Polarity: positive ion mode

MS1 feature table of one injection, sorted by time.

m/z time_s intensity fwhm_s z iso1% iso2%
512.815 1085 3.2e1 5 - - -
256.890 1085 2.9e1 11 - - -
243.884 1085 9.1e0 3 - - -
125.471 1085 9.1e0 3 - - -
433.727 1085 6.1e0 4 - - -
285.894 1086 2.9e1 6 - - -
406.795 1086 1.6e1 5 - - -
414.737 1086 1.2e1 6 - - -
105.961 1086 1.1e1 2 - - -
410.783 1086 1.2e1 5 - - -
223.993 1086 6.1e0 4 - - -
149.954 1087 2.3e1 9 - - -
101.965 1087 8.1e0 3 - - -
126.971 1087 2.2e1 7 - - -
293.850 1087 1.0e1 3 - - -
554.712 1087 6.1e0 4 - - -
114.644 1087 4.1e0 5 - - -
478.739 1088 9.1e0 5 - - -
143.036 1088 7.1e0 8 - - -
247.947 1088 7.1e0 4 - - -
318.796 1088 3.5e1 4 - - -
364.791 1088 1.6e1 3 - - -
286.888 1088 7.1e0 4 - - -
163.936 1088 5.1e0 6 - - -
145.934 1089 3.5e1 7 - - -
453.789 1089 2.9e1 3 - - -
129.953 1089 9.1e0 6 - - -
470.809 1089 6.1e0 4 - - -
483.736 1089 7.1e0 3 - - -
259.886 1090 3.9e1 4 - - -
112.958 1090 3.5e1 4 - - -
100.015 1090 8.1e0 5 - - -
131.969 1090 1.8e1 4 - - -
413.783 1090 4.3e0 4 - - -
276.893 1091 3.1e1 3 - - -
275.897 1091 2.4e1 10 - - -
235.875 1091 1.6e1 7 - - -
217.856 1091 1.0e1 3 - - -
481.722 1092 1.2e1 4 - - -
291.864 1092 1.2e1 5 - - -
318.791 1092 2.6e1 3 - - -
108.967 1092 1.1e1 6 - - -
115.969 1093 3.4e1 8 - - -
480.706 1093 1.7e1 7 - - -
301.885 1093 8.1e0 3 - - -
124.955 1094 6.1e0 7 - - -
112.958 1094 2.6e1 7 - - -
261.871 1094 1.2e1 3 - - -
107.955 1094 5.9e0 6 - - -
105.961 1095 4.1e0 5 - - -
144.982 1096 1.2e1 5 - - -
109.965 1096 3.0e0 6 - - -
302.904 1096 3.0e0 4 - - -
163.939 1097 8.1e0 7 - - -
110.514 1098 6.1e0 6 - - -
111.521 1098 5.1e0 7 - - -
111.973 1099 3.7e1 4 - - -
110.527 1099 5.1e0 4 - - -
100.967 1099 3.0e0 4 - - -
259.885 1100 2.1e1 7 - - -
260.882 1100 1.0e1 6 - - -
338.831 1100 5.1e0 4 - - -
507.714 1100 4.1e0 4 - - -
117.938 1101 2.9e1 5 - - -
361.794 1101 7.1e0 2 - - -
102.015 1101 7.5e0 4 - - -
233.886 1101 5.1e0 2 - - -
126.973 1102 1.0e1 5 - - -
184.990 1102 8.2e0 3 - - -
140.993 1102 8.1e0 6 - - -
182.986 1103 4.2e1 6 - - -
304.888 1103 1.6e1 4 - - -
410.756 1103 8.0e0 3 - - -
146.943 1103 1.3e1 5 - - -
108.963 1103 6.1e0 4 - - -
408.791 1104 2.6e1 9 - - -
110.964 1104 5.1e0 4 - - -
101.960 1104 4.1e0 3 - - -
156.000 1104 3.0e0 5 - - -
111.972 1104 2.5e1 4 - - -
149.955 1104 1.6e1 3 - - -
155.968 1104 6.1e0 5 - - -
297.073 1104 3.4e0 3 - - -
112.010 1105 6.1e0 3 - - -
389.785 1105 3.0e0 6 - - -
471.778 1105 3.0e0 5 - - -
130.009 1105 5.1e0 8 - - -
201.864 1105 3.0e0 4 - - -
117.934 1106 2.3e1 7 - - -
100.936 1106 1.0e1 4 - - -
111.019 1106 1.3e1 7 - - -
263.864 1107 3.0e1 5 - - -
420.780 1107 5.1e0 5 - - -
157.995 1108 1.2e1 3 - - -
191.941 1108 3.0e0 5 - - -
117.936 1109 3.2e1 19 - - -
480.700 1109 7.1e0 4 - - -
176.979 1109 6.1e0 4 - - -
270.876 1109 3.0e0 4 - - -
142.959 1109 4.3e1 5 - - -
